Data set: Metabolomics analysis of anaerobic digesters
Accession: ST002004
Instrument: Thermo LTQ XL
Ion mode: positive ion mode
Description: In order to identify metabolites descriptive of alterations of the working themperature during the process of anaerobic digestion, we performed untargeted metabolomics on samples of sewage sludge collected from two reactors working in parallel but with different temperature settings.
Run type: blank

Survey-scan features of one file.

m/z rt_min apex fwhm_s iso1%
164.079 24.08 1.1e4 20 -
199.038 24.08 7.2e3 25 -
371.298 24.08 6.0e3 11 -
208.990 24.08 4.8e3 16 -
287.116 24.09 8.0e4 15 -
81.987 24.09 2.5e4 86 -
164.095 24.09 7.8e3 15 -
408.368 24.09 5.9e3 12 -
346.162 24.11 5.3e3 16 -
247.209 24.12 5.9e3 7 -
424.363 24.12 5.4e3 15 -
523.301 24.14 8.2e3 28 -
143.081 24.15 5.2e3 4 -
164.121 24.17 1.1e4 64 -
288.117 24.17 8.6e3 22 -
114.893 24.20 7.5e3 14 -
325.072 24.21 1.3e4 7 -
81.044 24.23 1.3e4 4 -
449.215 24.23 9.7e3 5 -
144.982 24.23 7.5e3 8 -
330.336 24.25 7.0e3 19 -
167.963 24.25 6.5e3 16 -
158.153 24.25 6.3e3 11 -
452.394 24.25 6.0e3 14 -
59.047 24.26 6.2e3 48 -
287.116 24.28 7.7e4 21 -
325.071 24.31 1.2e4 15 -
104.992 24.31 5.9e3 19 -
95.023 24.31 5.7e3 15 -
473.932 24.31 5.1e3 12 -
289.113 24.32 6.9e3 11 -
397.294 24.32 6.4e3 32 -
207.158 24.34 9.9e3 19 -
512.415 24.34 8.6e3 15 -
83.060 24.34 8.3e3 28 -
95.060 24.34 6.3e3 29 -
164.140 24.37 8.2e3 8 -
546.399 24.37 5.6e3 9 -
370.330 24.38 5.6e3 7 -
193.142 24.38 5.2e3 14 -
60.044 24.40 3.2e5 5 -
123.091 24.40 1.7e5 22 4
167.110 24.40 6.2e3 14 -
358.368 24.40 5.8e3 32 -
325.072 24.41 1.6e4 14 -
81.044 24.41 1.2e4 15 -
281.189 24.41 5.6e3 19 -
166.116 24.41 5.5e3 15 -
114.091 24.43 1.7e4 29 -
195.122 24.43 8.9e3 66 -
268.103 24.43 8.3e3 17 -
345.170 24.43 7.1e3 39 -
247.209 24.43 5.5e3 20 -
452.394 24.46 6.7e3 31 -
95.024 24.46 5.7e3 10 -
131.081 24.48 5.1e3 7 -
139.914 24.48 5.0e3 11 -
60.044 24.49 3.6e5 9 -
167.110 24.49 6.8e3 12 -
146.093 24.52 1.4e4 15 -
350.325 24.52 9.9e3 9 -
394.352 24.52 8.1e3 30 -
82.052 24.52 7.8e3 5 -
206.991 24.52 6.2e3 11 -
287.116 24.55 6.6e4 9 15
268.097 24.55 1.7e4 12 -
61.047 24.55 5.0e3 17 -
139.914 24.57 5.8e3 6 -
370.331 24.58 7.6e3 11 -
104.107 24.58 5.4e3 14 -
164.114 24.61 2.9e4 10 -
242.087 24.63 5.1e3 17 -
408.367 24.64 5.2e3 11 -
124.095 24.64 5.2e3 7 -
356.352 24.64 5.0e3 25 -
136.940 24.66 9.2e3 7 -
164.120 24.66 7.6e3 16 -
164.079 24.66 6.0e3 23 -
419.276 24.66 5.4e3 31 -
60.044 24.69 3.0e5 14 -
325.072 24.69 1.3e4 8 -
143.081 24.71 7.3e3 21 -
206.991 24.71 4.8e3 22 -
287.116 24.72 6.4e4 4 -
268.098 24.72 1.0e4 9 -
82.052 24.72 7.0e3 11 -
193.143 24.72 6.2e3 19 -
60.057 24.72 5.9e3 15 -
380.336 24.72 5.6e3 8 -
60.044 24.75 2.8e5 3 -
326.067 24.75 1.1e4 44 -
136.061 24.77 6.1e3 6 -
88.075 24.78 1.2e5 79 -
60.044 24.80 3.2e5 8 -
64.015 24.80 8.3e4 167 -
287.116 24.80 6.8e4 8 -
424.362 24.81 5.8e3 35 -
88.075 24.88 1.2e5 5 -
